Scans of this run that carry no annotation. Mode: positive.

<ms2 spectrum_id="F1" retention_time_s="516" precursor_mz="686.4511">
<mz>233.176 243.159 269.715 343.314 617.511 642.452 665.446 666.458 683.515 684.565</mz>
<I>75 42 42 42 100 46 54 79 54 52</I>
</ms2>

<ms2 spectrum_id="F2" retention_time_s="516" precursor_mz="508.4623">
<mz>133.089 151.092 239.146 285.179 325.243 341.344 448.410 488.415 491.432 492.429</mz>
<I>12 9 18 9 17 15 10 9 100 29</I>
</ms2>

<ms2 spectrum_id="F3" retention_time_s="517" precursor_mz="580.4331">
<mz>173.153 175.135 231.197 569.431 569.933 571.424 577.446 577.952 578.448 580.428</mz>
<I>43 23 27 80 26 25 50 82 63 100</I>
</ms2>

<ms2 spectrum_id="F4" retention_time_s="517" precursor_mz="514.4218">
<mz>135.098 177.088 216.833 512.358 514.416</mz>
<I>8 17 8 9 100</I>
</ms2>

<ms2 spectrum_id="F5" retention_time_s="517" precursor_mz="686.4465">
<mz>339.303 441.208 498.835 617.506 665.464 666.470 671.466 683.549 684.620 686.438</mz>
<I>11 12 13 12 21 17 12 15 13 100</I>
</ms2>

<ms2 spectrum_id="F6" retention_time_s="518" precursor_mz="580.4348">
<mz>173.153 231.195 568.931 569.433 569.939 571.416 577.448 577.949 578.450 580.427</mz>
<I>36 17 41 44 19 20 92 100 51 89</I>
</ms2>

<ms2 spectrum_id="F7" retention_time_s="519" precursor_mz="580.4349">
<mz>115.112 173.153 568.932 569.432 569.937 571.410 577.446 577.948 578.450 580.427</mz>
<I>14 38 35 37 18 16 50 69 39 100</I>
</ms2>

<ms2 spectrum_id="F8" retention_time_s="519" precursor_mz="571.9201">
<mz>115.111 117.090 173.154 231.194 233.175 243.173 269.719 272.196 568.935 569.436</mz>
<I>49 32 55 32 31 42 55 30 66 100</I>
</ms2>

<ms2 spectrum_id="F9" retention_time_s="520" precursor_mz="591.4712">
<mz>173.152 579.394 583.452 583.958 587.906 588.404 588.909 589.370 589.546 591.463</mz>
<I>17 13 11 13 14 24 13 15 14 100</I>
</ms2>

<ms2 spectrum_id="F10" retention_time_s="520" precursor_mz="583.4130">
<mz>173.153 214.155 571.412 571.913 572.414 579.926 580.428 580.929 581.430 583.406</mz>
<I>17 10 14 18 11 58 100 69 34 37</I>
</ms2>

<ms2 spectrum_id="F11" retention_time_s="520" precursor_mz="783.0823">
<mz>115.111 117.088 173.153 174.155 184.075 189.157 327.768 544.379 780.595 781.098</mz>
<I>10 14 15 14 21 10 11 11 62 100</I>
</ms2>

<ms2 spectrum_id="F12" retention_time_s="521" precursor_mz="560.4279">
<mz>115.112 117.091 173.155 175.132 203.161 231.196 233.175 291.216 349.254 407.297</mz>
<I>54 41 100 41 22 26 70 26 33 20</I>
</ms2>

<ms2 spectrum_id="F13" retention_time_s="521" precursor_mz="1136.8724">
<mz>115.111 173.158 231.197 259.096 383.932 405.324 477.314 510.860 837.252 1136.856</mz>
<I>6 10 6 6 6 6 6 7 6 100</I>
</ms2>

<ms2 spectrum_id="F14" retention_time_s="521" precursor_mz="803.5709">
<mz>112.062 112.086 141.112 439.197 495.270 551.331 637.493 733.512 734.509 803.567</mz>
<I>11 46 100 13 30 11 21 27 12 40</I>
</ms2>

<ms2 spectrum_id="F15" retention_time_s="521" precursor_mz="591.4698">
<mz>115.110 283.266 569.432 582.948 583.451 584.456 587.912 588.417 589.417 591.462</mz>
<I>12 26 12 15 13 11 12 14 26 100</I>
</ms2>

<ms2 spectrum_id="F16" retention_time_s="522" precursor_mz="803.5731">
<mz>112.088 141.113 142.115 383.150 495.263 496.272 551.336 637.472 733.514 734.513</mz>
<I>39 100 25 17 15 16 20 22 30 21</I>
</ms2>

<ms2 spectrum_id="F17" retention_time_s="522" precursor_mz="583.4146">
<mz>173.153 231.198 272.695 571.415 571.916 572.417 579.925 580.426 580.927 581.429</mz>
<I>13 8 11 11 21 18 71 100 61 28</I>
</ms2>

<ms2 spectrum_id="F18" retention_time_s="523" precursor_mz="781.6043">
<mz>115.111 116.081 117.093 118.091 173.152 231.190 233.178 365.130 465.350 678.476</mz>
<I>100 68 42 42 65 63 56 68 38 34</I>
</ms2>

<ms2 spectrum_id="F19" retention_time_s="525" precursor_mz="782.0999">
<mz>115.075 115.109 116.081 117.091 173.153 365.135 545.373 638.481 780.593 782.098</mz>
<I>11 11 9 13 34 12 9 10 100 27</I>
</ms2>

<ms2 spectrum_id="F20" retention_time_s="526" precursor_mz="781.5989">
<mz>115.111 116.080 117.092 173.154 231.193 233.173 365.136 779.537 779.599 781.592</mz>
<I>29 52 23 24 19 19 20 21 20 100</I>
</ms2>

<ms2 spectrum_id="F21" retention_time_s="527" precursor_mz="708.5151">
<mz>327.078 383.141 384.143 439.204 440.206 495.266 496.266 663.454 664.457 708.511</mz>
<I>36 64 22 66 24 48 24 100 39 71</I>
</ms2>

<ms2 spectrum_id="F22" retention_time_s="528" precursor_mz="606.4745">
<mz>115.114 173.154 233.178 356.780 597.956 598.455 600.431 600.938 604.471 606.469</mz>
<I>9 9 5 5 19 22 7 6 6 100</I>
</ms2>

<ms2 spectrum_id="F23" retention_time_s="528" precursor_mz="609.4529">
<mz>173.155 231.195 270.729 597.958 598.455 598.958 606.470 606.971 607.470 609.448</mz>
<I>26 15 15 25 27 16 85 95 58 100</I>
</ms2>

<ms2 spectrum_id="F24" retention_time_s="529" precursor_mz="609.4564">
<mz>173.156 231.191 597.954 598.457 600.430 600.935 606.469 606.970 607.473 609.448</mz>
<I>16 15 35 33 12 19 89 100 60 84</I>
</ms2>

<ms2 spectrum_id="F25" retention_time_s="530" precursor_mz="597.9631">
<mz>115.111 173.153 231.197 233.176 269.721 272.196 289.237 298.742 301.217 597.956</mz>
<I>50 89 48 27 56 37 37 32 31 100</I>
</ms2>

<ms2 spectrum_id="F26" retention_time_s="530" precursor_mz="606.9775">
<mz>115.112 117.091 173.154 298.740 597.955 598.458 598.955 600.434 600.935 606.971</mz>
<I>12 10 13 6 37 25 12 9 6 100</I>
</ms2>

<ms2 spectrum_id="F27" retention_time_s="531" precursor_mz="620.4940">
<mz>117.091 283.267 611.962 612.473 616.921 617.438 617.924 618.443 618.517 620.487</mz>
<I>9 13 20 10 10 11 9 10 9 100</I>
</ms2>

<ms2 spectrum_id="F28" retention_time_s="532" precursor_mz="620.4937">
<mz>173.152 337.271 611.961 612.477 616.932 617.427 617.928 618.436 618.511 620.485</mz>
<I>10 10 12 12 18 20 20 10 14 100</I>
</ms2>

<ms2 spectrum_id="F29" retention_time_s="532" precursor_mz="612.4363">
<mz>173.154 231.196 600.433 600.934 601.436 608.947 609.449 609.949 610.450 612.428</mz>
<I>10 7 10 9 6 61 100 44 18 45</I>
</ms2>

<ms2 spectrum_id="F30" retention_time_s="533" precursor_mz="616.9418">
<mz>251.165 283.260 310.280 608.923 611.983 613.439 614.505 614.554 615.416 616.935</mz>
<I>30 31 25 34 50 26 28 24 27 100</I>
</ms2>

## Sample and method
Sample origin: Homo sapiens
Mass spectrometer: maXis
Material: skin swab
Dataset: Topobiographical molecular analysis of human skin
